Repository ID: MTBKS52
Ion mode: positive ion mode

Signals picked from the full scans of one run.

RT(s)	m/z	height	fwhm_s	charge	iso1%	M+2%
976	549.521	1.9e1	5	-	-	-
976	608.614	5.6e1	26	-	-	-
976	610.619	3.8e1	8	-	-	-
976	143.963	3.7e1	15	-	-	-
977	562.534	4.8e1	10	-	-	-
977	427.293	2.3e1	7	-	-	-
977	506.473	2.0e1	4	-	-	-
977	606.604	5.7e1	7	-	-	-
977	650.669	3.7e1	7	-	-	-
977	512.516	3.1e1	10	-	-	-
977	625.648	2.3e1	5	-	-	-
977	498.509	2.0e1	12	-	-	-
978	594.593	5.8e1	5	1	51	-
978	229.143	3.4e1	8	-	-	-
978	546.494	2.3e1	5	-	-	-
978	457.325	2.2e1	3	-	-	-
978	716.704	2.0e1	2	-	-	-
978	102.087	1.8e1	8	-	-	-
978	653.653	1.7e1	4	-	-	-
978	682.652	1.6e1	5	-	-	-
978	648.646	3.6e1	6	1	48	-
978	560.524	2.8e1	9	-	-	-
978	658.622	2.5e1	7	-	-	-
979	550.536	4.8e1	15	-	-	-
979	574.539	3.3e1	6	-	-	-
979	583.597	2.4e1	6	-	-	-
979	532.496	2.1e1	9	-	-	-
979	563.536	1.9e1	9	-	-	-
979	569.593	3.2e1	3	-	-	-
979	607.606	2.9e1	4	-	-	-
979	537.519	2.2e1	12	-	-	-
979	523.505	1.8e1	3	-	-	-
979	494.476	1.6e1	4	-	-	-
980	564.552	5.8e1	40	-	-	-
980	524.515	4.2e1	8	-	-	-
980	520.490	3.1e1	8	-	-	-
980	273.168	2.8e1	5	-	-	-
980	635.629	2.5e1	4	-	-	-
980	590.564	6.1e1	18	-	-	-
980	616.581	3.5e1	4	-	-	-
980	595.600	3.3e1	5	-	-	-
980	581.586	3.1e1	7	-	-	-
980	955.586	2.3e1	2	-	-	-
980	586.544	2.3e1	5	-	-	-
980	482.461	2.0e1	6	-	-	-
980	927.269	2.0e1	6	-	-	-
980	688.682	1.9e1	3	-	-	-
980	243.889	1.9e1	11	-	-	-
980	686.668	1.7e1	8	-	-	-
981	618.599	4.9e1	11	-	-	-
981	614.567	3.0e1	11	-	-	-
981	140.996	2.8e1	15	-	-	-
981	637.656	2.1e1	5	-	-	-
981	146.983	4.2e1	37	-	-	-
981	610.635	3.4e1	5	-	-	-
981	660.638	3.1e1	8	-	-	-
981	624.638	2.8e1	6	-	-	-
981	546.509	2.5e1	11	-	-	-
981	569.585	2.4e1	13	-	-	-
981	605.578	2.1e1	4	-	-	-
981	485.364	1.6e1	4	-	-	-
982	229.139	2.8e1	4	-	-	-
982	646.635	4.3e1	19	-	-	-
982	143.959	3.3e1	3	-	-	-
982	551.536	2.1e1	3	-	-	-
982	544.488	1.8e1	5	-	-	-
983	625.205	4.9e1	4	-	-	-
983	639.222	4.2e1	8	-	-	-
983	103.957	3.2e1	19	-	-	-
983	510.507	3.0e1	13	-	-	-
983	625.651	1.9e1	5	-	-	-
983	613.192	5.3e1	4	-	-	-
983	632.604	3.9e1	5	-	-	-
983	215.131	2.6e1	7	-	-	-
983	553.561	2.5e1	5	-	-	-
983	672.644	1.9e1	8	-	-	-
983	690.702	1.9e1	3	-	-	-
983	572.519	1.8e1	7	-	-	-
983	535.495	1.7e1	4	-	-	-
983	684.646	1.7e1	4	-	-	-
983	659.633	1.6e1	4	-	-	-
984	578.570	6.3e1	15	-	-	-
984	582.598	4.3e1	2	-	-	-
984	638.655	3.6e1	9	-	-	-
984	650.671	2.9e1	8	-	-	-
984	633.625	2.1e1	4	-	-	-
984	105.958	1.7e1	6	-	-	-
984	640.219	3.6e1	7	-	-	-
984	223.989	3.4e1	8	-	-	-
984	560.529	2.9e1	7	-	-	-
984	660.649	2.8e1	9	-	-	-
984	702.694	2.4e1	4	-	-	-
984	597.624	1.9e1	4	-	-	-
984	547.500	1.8e1	5	-	-	-
985	624.201	8.3e1	11	1	58	52
985	638.220	6.7e1	10	-	-	-
985	441.307	4.1e1	18	-	-	-
985	793.562	2.2e1	3	-	-	-
985	541.545	1.8e1	15	-	-	-
985	558.509	1.8e1	6	-	-	-
985	243.884	1.6e1	5	-	-	-
985	606.600	6.3e1	16	1	48	-
985	182.977	5.0e1	7	-	-	-
985	644.615	3.4e1	19	-	-	-
985	635.641	2.6e1	7	-	-	-
985	508.486	2.6e1	3	-	-	-
986	647.631	2.7e1	12	-	-	-
986	617.574	1.6e1	7	-	-	-
986	552.554	6.8e1	28	-	-	-
986	524.517	3.3e1	2	-	-	-
986	617.143	2.8e1	8	-	-	-
986	537.529	1.8e1	7	-	-	-
986	601.550	1.8e1	5	-	-	-
987	615.143	5.8e1	13	-	-	-
987	548.519	4.0e1	18	1	43	-
987	567.575	3.2e1	18	-	-	-
987	646.625	3.1e1	10	-	-	-
987	539.547	1.7e1	4	-	-	-
987	602.574	3.4e1	8	-	-	-
987	522.504	3.0e1	5	-	-	-
987	556.569	2.8e1	5	-	-	-
987	532.485	1.8e1	3	-	-	-
988	651.656	2.3e1	4	-	-	-
988	700.672	1.9e1	10	-	-	-
988	688.682	1.8e1	3	-	-	-
988	186.151	1.7e1	4	-	-	-
988	141.958	5.5e1	4	-	-	-
988	622.640	4.1e1	4	-	-	-
988	616.147	3.4e1	9	-	-	-
988	588.551	3.1e1	11	-	-	-
988	215.125	2.2e1	4	-	-	-
988	690.692	2.1e1	7	-	-	-
988	136.022	2.0e1	3	-	-	-
988	597.605	1.7e1	3	-	-	-
989	592.586	5.5e1	17	-	-	-
989	560.519	2.9e1	5	-	-	-
989	644.601	2.3e1	4	-	-	-
989	520.497	2.2e1	6	-	-	-
989	524.530	3.3e1	3	-	-	-
989	471.329	2.8e1	4	-	-	-
989	630.604	2.7e1	6	-	-	-
989	664.666	2.5e1	6	-	-	-
989	609.617	2.0e1	5	-	-	-
989	666.688	1.7e1	3	-	-	-
990	619.607	2.8e1	4	-	-	-
990	338.338	2.1e1	8	-	-	-
990	587.533	1.8e1	4	-	-	-
990	603.575	1.8e1	3	-	-	-
990	672.655	1.6e1	4	-	-	-
990	620.614	5.9e1	36	-	-	-
990	622.626	4.7e1	24	-	-	-
990	610.622	3.2e1	6	-	-	-
990	638.645	2.3e1	7	-	-	-
991	526.535	3.8e1	7	-	-	-
991	591.577	2.3e1	5	-	-	-
991	600.550	2.1e1	5	-	-	-
991	635.623	1.8e1	5	-	-	-
991	273.168	4.3e1	15	-	-	-
991	146.981	4.3e1	12	-	-	-
991	536.518	3.5e1	10	-	-	-
991	630.599	3.3e1	24	-	-	-
991	595.601	3.1e1	7	-	-	-
991	609.623	2.1e1	5	-	-	-
991	674.665	2.0e1	5	-	-	-
991	542.557	1.7e1	3	-	-	-
992	596.605	3.6e1	7	-	-	-
992	139.993	2.4e1	5	-	-	-
992	498.499	2.1e1	11	-	-	-
992	170.099	1.8e1	7	-	-	-
992	672.644	1.6e1	4	-	-	-
992	229.139	3.5e1	7	-	-	-
992	522.504	2.9e1	15	1	48	-
992	515.363	2.2e1	9	-	-	-
992	656.619	1.8e1	15	-	-	-
993	632.617	4.4e1	30	-	-	-
993	658.623	2.7e1	4	-	-	-
993	644.620	2.5e1	6	-	-	-
993	182.194	2.4e1	4	-	-	-
993	650.660	2.3e1	4	-	-	-
993	487.364	2.1e1	6	-	-	-
993	427.303	2.0e1	5	-	-	-
993	146.984	3.7e1	5	-	-	-
993	607.609	3.2e1	6	-	-	-
993	574.534	2.9e1	16	-	-	-
993	184.987	2.6e1	8	-	-	-
993	471.335	2.4e1	6	-	-	-
994	578.562	4.9e1	12	1	49	-
994	582.591	3.3e1	2	-	-	-
994	573.440	2.3e1	3	-	-	-
994	563.538	2.2e1	3	-	-	-
994	494.482	1.6e1	4	-	-	-
994	554.564	4.3e1	18	1	44	-
994	510.501	2.3e1	4	-	-	-
995	596.611	4.5e1	20	-	-	-
995	648.644	3.2e1	5	-	-	-
995	512.519	2.2e1	5	-	-	-
995	536.512	2.5e1	4	-	-	-
995	215.132	2.2e1	4	-	-	-
995	633.630	2.1e1	9	-	-	-
996	265.964	4.7e1	7	-	-	-
